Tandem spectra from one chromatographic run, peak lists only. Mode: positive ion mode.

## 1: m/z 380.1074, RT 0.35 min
DOMINANT (50-100%) at m/z 203.0521.
MAJOR (20-50%) at m/z 191.0381 200.0439.
MINOR (5-20%) at m/z 155.0292 161.0273 170.0326.
TRACE (0-5%) at m/z 85.0279 98.9743 125.0173 127.0371 134.0205 137.0261 140.0225 149.0285 152.0257 158.9960 164.0333 170.9957 174.9689 177.0059 182.0337 182.9987 189.0055 201.0043 204.0559 207.0186 209.0480 219.0184 221.0623 237.0300 261.0274 290.0758.

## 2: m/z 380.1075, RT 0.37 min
DOMINANT (50-100%) at m/z 203.0523.
MAJOR (20-50%) at m/z 191.0382 200.0436.
MINOR (5-20%) at m/z 140.0223 155.0296 158.9959 161.0276 170.0331 177.0086 182.0349 209.0504 219.0178.
TRACE (0-5%) at m/z 116.9853 119.0192 127.0369 128.0234 134.0243 137.0250 138.0264 146.0218 149.0255 152.0237 164.0333 170.9968 179.0415 189.0081 192.0443 195.0194 198.0975 201.0053 201.0474 202.0400 204.0549 221.0612 237.0294 290.0762.

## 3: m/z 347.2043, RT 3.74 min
DOMINANT (50-100%) at m/z 347.2045.
MAJOR (20-50%) at m/z 185.1155.
TRACE (0-5%) at m/z 202.1099.

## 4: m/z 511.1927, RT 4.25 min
DOMINANT (50-100%) at m/z 272.0647 430.1669 430.6707 511.1942.
MAJOR (20-50%) at m/z 263.0624 279.0397 299.1969 431.1706 509.1450.
MINOR (5-20%) at m/z 97.0279 121.0988 127.0362 145.0995 158.9950 159.1172 177.0045 191.0404 200.0444 219.0188 237.0294 253.1938 261.0341 271.2086 281.1909 300.2054 315.0313 317.2104 321.0428 381.0696 399.6684 407.1628 407.6709 421.1597 421.6661 423.0794.

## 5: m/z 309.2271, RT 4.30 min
DOMINANT (50-100%) at m/z 159.0640.
MAJOR (20-50%) at m/z 99.0442.
MINOR (5-20%) at m/z 159.1159 160.0668.

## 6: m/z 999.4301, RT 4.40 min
DOMINANT (50-100%) at m/z 145.0487 163.0599 325.1133 335.2206.
MAJOR (20-50%) at m/z 332.2221 333.2043.
MINOR (5-20%) at m/z 85.0268 127.0390 146.0522 164.0634 269.1901 271.2052 287.1973 289.0930 289.2157 299.2024 315.1976 317.2096 326.1136 331.2263 334.2088 336.2235 350.2348 492.2581 493.2660 494.2698 497.2757.
TRACE (0-5%) at m/z 297.1876 300.2058 318.2152 327.1172 349.2046 430.1720 510.2682 511.1959 511.6949.

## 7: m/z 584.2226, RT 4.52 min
DOMINANT (50-100%) at m/z 422.1696.
MAJOR (20-50%) at m/z 422.6720 503.1957 503.6988 584.2222.
MINOR (5-20%) at m/z 127.0357 133.1000 145.0477 200.0428 219.0173 255.2083 261.0279 263.0579 272.0659 279.0392 321.0488 363.0603 381.0692 399.1652 399.6687 423.1728 431.1775 431.6793 434.1179 504.1963 525.1137.
TRACE (0-5%) at m/z 85.0289 121.1015 149.1319 173.1321 191.0356 341.1427 349.0702 408.1690 435.2067 526.1214.

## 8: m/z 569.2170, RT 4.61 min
DOMINANT (50-100%) at m/z 422.1691 422.6717.
MAJOR (20-50%) at m/z 272.0651 569.2150.
MINOR (5-20%) at m/z 145.0491 231.0160 243.0162 255.2106 261.0296 263.0593 279.0348 315.0437 321.0547 333.0479 338.0875 363.0587 381.0710 399.1719 423.1701 431.1702 431.6791 488.1921 503.1969 503.6984 525.1127.
TRACE (0-5%) at m/z 85.0288 95.0856 127.0379 177.0058 191.0360 200.0415 257.0639 303.0345 319.2285 410.1064 537.2371.

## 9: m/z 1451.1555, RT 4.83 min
DOMINANT (50-100%) at m/z 325.1127.
MAJOR (20-50%) at m/z 163.0595 487.1658.
MINOR (5-20%) at m/z 145.0488 289.0923 319.2267 326.1159 649.2185.
TRACE (0-5%) at m/z 85.0279 127.0377 146.0526 164.0633 320.2304 327.1176 451.1459 481.2770 488.1695 489.1712 643.3317 650.2212 811.2720.

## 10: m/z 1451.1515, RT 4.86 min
DOMINANT (50-100%) at m/z 325.1127.
MAJOR (20-50%) at m/z 163.0597 487.1661.
MINOR (5-20%) at m/z 145.0488 289.0919 319.2267 326.1159 649.2181.
TRACE (0-5%) at m/z 85.0281 127.0380 146.0526 164.0630 320.2293 327.1182 451.1447 481.2806 488.1689 489.1710 643.3325 650.2209 811.2717.

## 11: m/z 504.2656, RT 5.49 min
DOMINANT (50-100%) at m/z 185.0409 504.2667.
MINOR (5-20%) at m/z 341.2084.

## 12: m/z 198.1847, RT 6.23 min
DOMINANT (50-100%) at m/z 198.1851.
MAJOR (20-50%) at m/z 86.0595.
TRACE (0-5%) at m/z 87.0602.

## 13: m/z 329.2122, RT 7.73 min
DOMINANT (50-100%) at m/z 187.1123.
MAJOR (20-50%) at m/z 213.1268.
MINOR (5-20%) at m/z 131.0844 157.0634 171.0811 188.1156 199.1098 209.1297 226.1339 227.1414 329.2127.
TRACE (0-5%) at m/z 147.0794 171.1167 200.1174 210.1337 269.1925.

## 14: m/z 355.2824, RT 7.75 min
DOMINANT (50-100%) at m/z 340.3564 355.2805.
MINOR (5-20%) at m/z 72.3551 88.0765.

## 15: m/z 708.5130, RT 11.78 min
DOMINANT (50-100%) at m/z 495.2642 551.3289 607.3920 663.4542 664.4560.
MAJOR (20-50%) at m/z 496.2695 552.3330 608.3950.
MINOR (5-20%) at m/z 439.2014 553.3351 609.3965 665.4628.
TRACE (0-5%) at m/z 363.1765 383.1461 497.2731 607.2969 610.3998 663.3560 664.3525.

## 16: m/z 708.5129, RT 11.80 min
DOMINANT (50-100%) at m/z 495.2665 551.3286 607.3904 663.4542.
MAJOR (20-50%) at m/z 552.3345 608.3939 664.4564.
MINOR (5-20%) at m/z 439.2030 496.2704 497.2761 553.3344 609.3990 665.4625.
TRACE (0-5%) at m/z 440.2136 551.2379 610.4036 663.3434 664.3824 686.4493 705.4821 708.5027.

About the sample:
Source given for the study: food metagenome
Instrument: maXis
Material: food and beverage
Method: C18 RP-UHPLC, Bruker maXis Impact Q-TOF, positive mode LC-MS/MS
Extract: ethanol
Data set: Global Foodomics dataset 3500
